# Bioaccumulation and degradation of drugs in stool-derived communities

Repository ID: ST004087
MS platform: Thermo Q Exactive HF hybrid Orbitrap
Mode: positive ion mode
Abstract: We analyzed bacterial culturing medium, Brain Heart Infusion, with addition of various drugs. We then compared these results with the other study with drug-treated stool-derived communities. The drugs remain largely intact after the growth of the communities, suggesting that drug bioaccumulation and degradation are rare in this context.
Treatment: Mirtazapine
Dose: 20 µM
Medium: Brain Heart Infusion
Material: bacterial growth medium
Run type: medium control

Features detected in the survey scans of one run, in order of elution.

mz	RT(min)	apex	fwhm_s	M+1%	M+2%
269.1495	0.53	3.4e5	4	-	-
444.2163	0.53	3.3e5	2	-	-
285.1441	0.53	1.7e6	3	-	-
212.0918	0.53	1.5e6	5	-	-
275.1390	0.53	1.2e6	4	-	-
172.0968	0.53	1.2e6	5	-	-
98.0604	0.53	1.1e6	4	-	-
342.2390	0.53	9.5e5	3	-	-
312.0642	0.53	8.7e5	2	-	-
310.0485	0.53	8.6e5	2	-	-
343.2229	0.53	8.2e5	2	-	-
300.1345	0.53	7.5e5	3	-	-
299.1601	0.53	7.3e5	3	-	-
212.1282	0.53	7.1e5	3	-	-
126.0915	0.53	7.0e5	9	-	-
185.0744	0.53	6.4e5	3	-	-
211.1079	0.53	6.3e5	9	-	-
273.1447	0.53	5.8e5	3	-	-
303.0098	0.53	5.7e5	2	-	-
324.1919	0.53	5.6e5	3	-	-
163.0866	0.53	5.4e5	2	-	-
237.1235	0.53	5.1e5	6	-	-
229.1548	0.53	4.4e5	3	-	-
367.1063	0.53	4.2e5	5	-	-
368.0906	0.53	4.2e5	2	-	-
70.0657	0.53	4.0e5	6	-	-
141.1023	0.53	3.6e5	4	-	-
251.1391	0.53	3.5e5	5	-	-
335.1966	0.53	3.4e5	4	-	-
169.0972	0.54	2.7e6	2	-	-
112.0759	0.54	1.6e6	6	-	-
227.0114	0.54	1.3e6	2	-	-
452.1829	0.54	1.2e6	2	-	-
171.1129	0.54	6.9e5	2	-	-
116.0821	0.54	6.8e5	3	-	-
133.1053	0.54	6.2e5	14	-	-
279.1704	0.54	6.1e5	3	-	-
410.2286	0.54	6.0e5	3	-	-
223.1078	0.54	4.4e5	4	-	-
271.1076	0.54	3.7e5	2	-	-
321.1811	0.54	3.2e5	4	-	-
384.2130	0.55	4.3e6	2	19	-
97.0400	0.55	2.6e6	5	-	-
80.0208	0.55	2.1e6	1	-	-
169.0608	0.55	2.0e6	2	-	-
152.0343	0.55	1.8e6	2	-	-
230.1388	0.55	1.5e6	4	-	-
258.1450	0.55	8.5e5	2	-	-
198.1126	0.55	8.0e5	3	-	-
402.0748	0.55	6.8e5	2	-	-
213.1234	0.55	4.3e5	2	-	-
285.1234	0.55	3.4e5	3	-	-
142.1227	0.55	3.3e5	13	-	-
311.1598	0.55	3.3e5	3	-	-
117.0059	0.55	4.3e6	2	-	-
128.5139	0.55	4.3e6	2	-	-
196.9566	0.55	3.4e6	3	-	-
301.2123	0.55	2.0e6	2	-	-
167.0816	0.55	2.0e6	2	-	-
194.1289	0.55	1.3e6	6	-	-
199.1442	0.55	1.1e6	2	-	-
195.1228	0.55	8.0e5	3	-	-
233.9883	0.55	7.2e5	2	-	-
218.9755	0.55	5.8e5	2	-	-
252.1231	0.56	4.2e6	3	-	-
81.0255	0.56	4.0e6	1	-	-
217.9773	0.56	3.3e6	2	-	-
175.9828	0.56	3.0e6	4	-	-
319.1862	0.56	2.4e6	5	-	-
134.9563	0.56	1.9e6	2	-	-
176.9507	0.56	1.2e6	2	-	-
439.0624	0.56	1.2e6	1	-	-
243.1703	0.56	1.1e6	3	-	-
300.2018	0.56	8.4e5	3	-	-
209.9441	0.56	5.9e5	2	-	-
147.0074	0.57	3.7e6	1	-	-
223.9684	0.57	1.7e6	7	-	-
324.8763	0.57	1.4e6	4	-	-
182.0813	0.57	1.1e6	4	-	-
164.0741	0.57	7.9e5	1	-	-
152.1071	0.57	9.6e5	3	-	-
292.1037	0.57	8.8e5	2	-	-
402.8904	0.58	3.8e6	3	-	-
365.9030	0.58	2.9e6	4	-	-
165.5012	0.58	2.9e6	4	-	-
145.9858	0.58	2.9e6	4	-	-
221.9731	0.58	2.7e6	9	-	-
135.0554	0.58	1.1e6	4	-	-
63.0070	0.59	2.4e6	8	-	-
143.9902	0.59	2.4e6	3	-	-
65.9940	0.59	2.2e6	6	-	-
260.9559	0.59	1.8e6	4	-	-
373.0075	0.60	2.8e6	2	-	-
125.0711	0.60	2.7e6	10	-	-
118.4464	0.60	8.9e5	3	-	-
62.0190	0.60	3.7e6	6	-	-
62.9905	0.60	3.3e6	7	-	-
145.4894	0.60	1.5e6	4	-	-
88.9934	0.61	1.2e6	5	-	-
64.2393	0.61	8.7e5	3	-	-
246.9312	0.62	2.3e6	4	-	-
255.9630	0.62	1.9e6	8	-	-
83.0166	0.62	1.9e6	8	-	-
115.0504	0.63	2.6e6	4	-	-
146.0601	0.63	2.6e6	5	-	-
274.1836	0.63	1.4e6	4	-	-
160.0968	0.64	2.9e6	3	-	-
453.3069	0.64	1.8e6	8	-	-
171.1492	0.64	1.0e6	25	-	-
162.0774	0.65	2.6e6	5	-	-
273.1808	0.65	1.9e6	9	-	-
74.0969	0.66	4.3e6	20	-	-
305.1705	0.66	3.5e6	7	-	-
147.0074	0.66	1.8e6	3	-	-
168.1019	0.66	1.3e6	6	-	-
174.1125	0.66	1.3e6	3	-	-
339.1373	0.67	3.3e6	4	-	-
204.1230	0.67	2.0e6	4	-	-
220.9760	0.67	1.9e6	7	-	-
365.9026	0.67	1.7e6	5	-	-
96.0481	0.67	1.5e6	3	-	-
176.9506	0.67	1.0e6	5	-	-
62.0145	0.67	9.7e5	2	-	-
241.1547	0.67	8.0e5	3	-	-
81.0186	0.67	3.6e6	3	-	-
186.0760	0.67	1.7e6	3	-	-
283.1054	0.67	9.9e5	4	-	-
293.1133	0.67	9.0e5	3	-	-
336.1666	0.68	1.3e6	3	-	-
186.1124	0.68	1.1e6	2	-	-
275.1601	0.68	9.3e5	5	-	-
147.0915	0.68	7.9e5	3	-	-
138.0914	0.69	3.8e6	9	17	-
259.1653	0.69	1.7e6	10	-	-
104.0709	0.69	1.3e6	4	-	-
301.1180	0.69	1.3e6	4	-	-
134.9564	0.69	1.2e6	6	-	-
292.1034	0.69	1.1e6	5	-	-
97.0400	0.69	6.6e5	6	-	-
207.1856	0.69	3.0e6	4	-	-
149.0710	0.69	2.9e6	5	-	-
108.0446	0.69	2.4e6	4	-	-
421.2443	0.69	1.4e6	4	-	-
135.0553	0.69	9.8e5	4	-	-
204.0866	0.69	9.7e5	4	-	-
233.0953	0.69	8.7e5	3	-	-
328.2230	0.69	8.2e5	4	-	-
180.9417	0.69	7.2e5	3	-	-
143.0815	0.69	7.0e5	6	-	-
195.9363	0.69	6.4e5	2	-	-
301.1756	0.69	6.2e5	5	-	-
188.0917	0.70	1.6e6	5	-	-
324.8762	0.70	8.9e5	4	-	-
177.1022	0.70	7.8e5	5	-	-
384.3473	0.70	7.6e5	6	-	-
307.1650	0.70	6.7e5	2	-	-
280.1654	0.70	5.2e5	4	-	-
142.0863	0.70	4.7e5	4	-	-
241.0817	0.71	9.7e5	2	-	-
139.0867	0.71	6.0e5	5	-	-
309.1453	0.71	4.7e5	4	-	-
224.1394	0.71	4.0e5	6	-	-
139.9879	0.71	1.2e6	20	-	-
284.1969	0.71	8.4e5	3	-	-
292.0301	0.71	7.4e5	2	-	-
201.9757	0.71	6.3e5	2	-	-
358.2337	0.71	6.1e5	4	-	-
680.4791	0.71	4.8e5	3	-	-
194.0813	0.71	4.3e5	5	-	-
441.9992	0.71	3.9e5	4	-	-
259.1286	0.71	3.6e5	4	-	-
128.5139	0.72	2.4e6	6	-	-
117.0059	0.72	2.2e6	6	-	-
229.1547	0.72	1.9e6	5	-	-
221.9679	0.72	1.1e6	7	-	-
236.0950	0.72	9.5e5	4	-	-
278.0143	0.72	5.0e5	2	-	-
120.0657	0.72	4.6e5	10	-	-
321.1807	0.72	4.0e5	6	-	-
122.0966	0.72	4.1e6	4	-	-
168.0631	0.72	3.1e6	2	-	-
128.0707	0.72	2.4e6	6	-	-
199.9753	0.72	1.2e6	3	-	-
111.0205	0.72	9.9e5	10	-	-
241.0270	0.72	5.7e5	2	-	-
218.9757	0.72	5.3e5	6	-	-
222.9719	0.72	5.3e5	3	-	-
250.1551	0.72	4.7e5	2	-	-
108.0007	0.72	4.4e5	5	-	-
201.1234	0.73	1.5e6	5	-	-
241.1698	0.73	1.4e6	6	-	-
213.1023	0.73	1.1e6	4	-	-
158.0810	0.73	9.7e5	2	-	-
198.1126	0.73	9.2e5	10	-	-
331.9151	0.73	9.0e5	3	-	-
301.0481	0.73	6.3e5	4	-	-
282.1447	0.73	4.9e5	4	-	-
79.0098	0.74	4.2e6	2	-	-
263.9986	0.74	1.2e6	2	-	-
208.0969	0.74	1.1e6	4	-	-
237.1233	0.74	7.8e5	5	-	-
227.0112	0.74	6.3e5	2	-	-
296.0693	0.74	4.9e5	4	-	-
114.0552	0.75	2.1e6	4	-	-
342.0747	0.75	7.7e5	4	-	-
132.0657	0.75	7.2e5	3	-	-
196.0581	0.75	6.8e5	2	-	-
368.9025	0.75	5.5e5	3	-	-
172.9564	0.75	4.0e5	3	-	-
176.1183	0.75	3.4e5	2	-	-
156.0656	0.75	4.3e6	2	-	-
174.0762	0.75	2.5e6	2	-	-
370.2336	0.75	1.4e6	5	-	-
511.2553	0.75	1.2e6	4	35	-
78.8252	0.75	9.2e5	3	-	-
296.1352	0.75	8.9e5	6	-	-
223.9884	0.75	7.4e5	10	-	-
112.0182	0.75	4.3e5	4	-	-
232.1191	0.75	3.6e5	19	-	-
469.3022	0.75	3.5e5	6	-	-
284.1605	0.75	3.3e5	4	-	-
565.5665	0.75	3.2e5	19	-	-
227.1543	0.76	4.1e6	7	17	-
184.9856	0.76	3.5e6	20	-	-
159.1129	0.76	1.4e6	7	-	-
70.0656	0.76	6.8e5	9	-	-
212.0918	0.76	6.4e5	6	-	-
439.1325	0.76	5.4e5	2	-	-
141.9834	0.76	5.3e5	15	-	-
266.1499	0.76	4.6e5	4	-	-
226.0121	0.76	4.6e5	14	-	-
143.9592	0.76	4.1e5	14	-	-
280.1810	0.76	3.9e5	4	-	-
387.2026	0.76	3.5e5	5	-	-
60.0449	0.77	3.6e6	10	-	-
169.0761	0.77	4.1e6	4	-	-
140.9958	0.77	5.6e5	11	-	-
163.0866	0.77	5.6e5	7	-	-
103.9560	0.77	3.2e5	8	-	-
158.0812	0.78	2.1e6	4	-	-
291.1551	0.78	1.4e6	5	-	-
247.1076	0.78	8.1e5	5	-	-
95.0607	0.78	5.6e5	11	-	-
111.0555	0.78	4.5e5	6	-	-
109.0226	0.78	4.1e5	11	-	-
112.0759	0.78	3.6e5	7	-	-
176.0918	0.79	2.5e6	2	-	-
113.9639	0.79	1.8e6	23	-	-
328.9155	0.79	1.6e6	7	-	-
186.9810	0.79	1.5e6	19	-	-
180.1019	0.79	1.3e6	4	-	-
317.0301	0.79	1.0e6	4	-	-
261.1446	0.79	9.8e5	9	-	-
252.1232	0.79	9.0e5	5	-	-
358.0566	0.79	6.5e5	4	-	-
89.5071	0.79	6.3e5	12	-	-
235.1078	0.79	6.1e5	8	-	-
88.0761	0.79	5.5e5	8	-	-
109.0763	0.79	5.5e5	9	-	-
269.1133	0.79	5.5e5	3	-	-
335.0326	0.79	5.4e5	7	-	-
246.1336	0.79	5.2e5	10	-	-
455.2864	0.79	4.9e5	7	-	-
473.1168	0.79	4.7e5	3	-	-
227.9954	0.79	4.1e5	2	-	-
270.1813	0.79	3.8e5	13	-	-
359.2654	0.79	3.6e5	3	-	-
340.2232	0.79	3.5e5	6	-	-
283.1283	0.79	3.3e5	7	-	-
257.1496	0.79	2.4e6	6	11	-
97.9691	0.79	1.0e6	16	-	-
200.9957	0.79	1.0e6	15	-	-
210.1125	0.79	9.2e5	5	-	-
280.0431	0.79	6.8e5	4	-	-
339.1551	0.79	3.8e5	7	-	-
305.8994	0.79	3.8e5	8	-	-
319.1400	0.79	3.8e5	3	-	-
178.0863	0.79	3.3e5	5	-	-
198.0741	0.79	3.2e5	3	-	-
98.5123	0.80	2.8e6	7	-	-
130.0864	0.80	2.2e6	5	-	-
197.0922	0.80	1.8e6	3	-	-
116.1436	0.80	1.7e6	15	-	-
321.0695	0.80	1.2e6	5	-	-
211.1264	0.80	9.4e5	6	-	-
181.9883	0.80	6.3e5	16	-	-
252.1342	0.80	4.4e5	9	-	-
171.1128	0.80	3.9e5	6	-	-
287.1966	0.80	3.8e5	5	-	-
110.0651	0.81	1.8e6	5	-	-
159.9692	0.81	1.7e6	17	-	-
168.1132	0.81	1.6e6	4	-	-
183.9890	0.81	1.2e6	17	-	-
441.2709	0.81	1.2e6	5	19	-
255.1339	0.81	9.3e5	6	-	-
141.0740	0.81	7.9e5	8	-	-
234.1335	0.81	7.9e5	4	-	-
291.1342	0.81	6.8e5	6	-	-
279.1333	0.81	6.6e5	7	-	-
194.1037	0.81	6.1e5	5	-	-
396.2128	0.81	5.9e5	4	-	-
236.0529	0.81	3.6e5	4	-	-
136.0758	0.81	3.4e5	7	-	-
180.9898	0.81	1.5e6	17	-	-
437.1166	0.81	1.5e6	4	24	-
336.1894	0.81	1.2e6	4	-	-
423.1028	0.81	1.0e6	4	17	-
493.2658	0.81	9.1e5	7	-	-
238.1074	0.81	8.2e5	6	-	-
425.9723	0.81	7.3e5	6	-	-
200.0854	0.81	4.5e5	3	-	-
274.2741	0.81	4.3e5	7	-	-
478.1433	0.81	3.9e5	3	-	-
464.1280	0.81	3.7e5	3	-	-
287.1601	0.81	3.7e5	10	-	-
237.1345	0.81	3.5e5	6	-	-
123.0967	0.81	3.5e5	6	-	-
270.0170	0.81	3.4e5	2	-	-
253.1532	0.81	3.3e5	7	-	-
138.9954	0.82	2.5e6	16	-	-
153.1023	0.82	4.4e5	9	-	-
268.1292	0.82	4.0e5	6	-	-
327.1552	0.82	3.9e5	16	-	-
152.1435	0.82	3.6e5	2	-	-
303.1551	0.82	3.2e5	10	-	-
344.2181	0.83	3.1e6	7	18	-
266.1652	0.83	1.4e6	6	-	-
340.0591	0.83	8.6e5	5	-	-
113.0348	0.83	8.6e5	4	-	-
129.0660	0.83	8.0e5	5	-	-
328.1767	0.83	7.2e5	9	-	-
224.0117	0.83	6.3e5	17	-	-
143.0815	0.83	6.0e5	5	-	-
267.1324	0.83	5.3e5	5	-	-
249.0057	0.83	4.7e5	2	-	-
241.1183	0.83	4.4e5	21	-	-
214.1073	0.83	4.2e5	7	-	-
245.1496	0.83	1.8e6	6	16	-
271.1652	0.83	1.5e6	7	-	-
299.0325	0.83	1.5e6	5	13	-
152.0706	0.83	1.1e6	10	-	-
192.0767	0.83	8.2e5	4	-	-
187.1077	0.83	6.9e5	4	-	-
255.1705	0.83	6.8e5	5	-	-
294.0536	0.83	4.9e5	6	-	-
536.1055	0.83	4.4e5	3	-	-
192.0689	0.84	1.2e6	6	-	-
466.1406	0.84	1.2e6	5	23	-
480.1547	0.84	1.1e6	3	-	-
298.1125	0.84	5.7e5	3	-	-
366.2003	0.84	4.3e5	9	-	-
150.0584	0.84	3.8e5	24	-	-
132.0656	0.84	3.4e5	2	-	-
179.0790	0.85	4.3e5	3	-	-
197.1108	0.85	2.8e6	6	-	-
115.0868	0.85	1.7e6	5	-	-
252.1495	0.85	1.7e6	6	-	-
285.0168	0.85	1.5e6	4	-	-
477.2435	0.85	1.5e6	3	24	-
326.0433	0.85	1.4e6	4	-	-
266.0902	0.85	1.0e6	5	-	-
130.1591	0.85	6.5e5	8	-	-
280.0374	0.85	5.8e5	4	-	-
252.0843	0.85	4.6e5	5	-	-
239.1027	0.85	3.8e5	5	-	-
152.1304	0.85	3.6e5	5	-	-
360.0187	0.85	3.2e5	5	-	-
268.1656	0.86	1.5e6	7	16	-
110.5220	0.86	5.5e5	10	-	-
285.1445	0.86	4.3e5	11	-	-
288.1918	0.86	3.7e5	5	-	-
228.1464	0.86	3.3e5	5	-	-
509.1812	0.87	1.2e6	4	25	-
171.0764	0.87	4.0e5	5	-	-
579.1427	0.87	3.7e5	3	-	-
99.0556	0.87	3.4e6	5	5	-
177.1386	0.87	1.3e6	8	-	-
74.5233	0.87	1.2e6	6	-	-
328.0591	0.87	1.1e6	6	-	-
398.0217	0.87	1.0e6	5	-	-
209.1285	0.87	9.8e5	5	-	-
254.1499	0.87	8.2e5	8	-	-
233.1034	0.87	7.8e5	5	-	-
74.5246	0.87	7.5e5	6	-	-
337.1395	0.87	7.1e5	4	-	-
305.1132	0.87	5.9e5	7	-	-
284.1007	0.87	5.8e5	5	-	-
481.1386	0.87	5.6e5	3	-	-
369.0856	0.87	5.2e5	4	-	-
125.1075	0.87	4.7e5	8	-	-
338.3418	0.87	4.2e5	20	-	-
525.2232	0.87	3.7e5	2	-	-
324.0934	0.87	3.5e5	4	-	-
323.0801	0.88	2.1e6	6	13	-
257.1649	0.88	1.7e6	7	19	-
172.0968	0.88	1.6e6	9	-	-
245.0956	0.88	1.3e6	2	-	-
455.2615	0.88	1.1e6	3	27	-
524.1805	0.88	1.0e6	5	-	-
141.1023	0.88	9.5e5	5	-	-
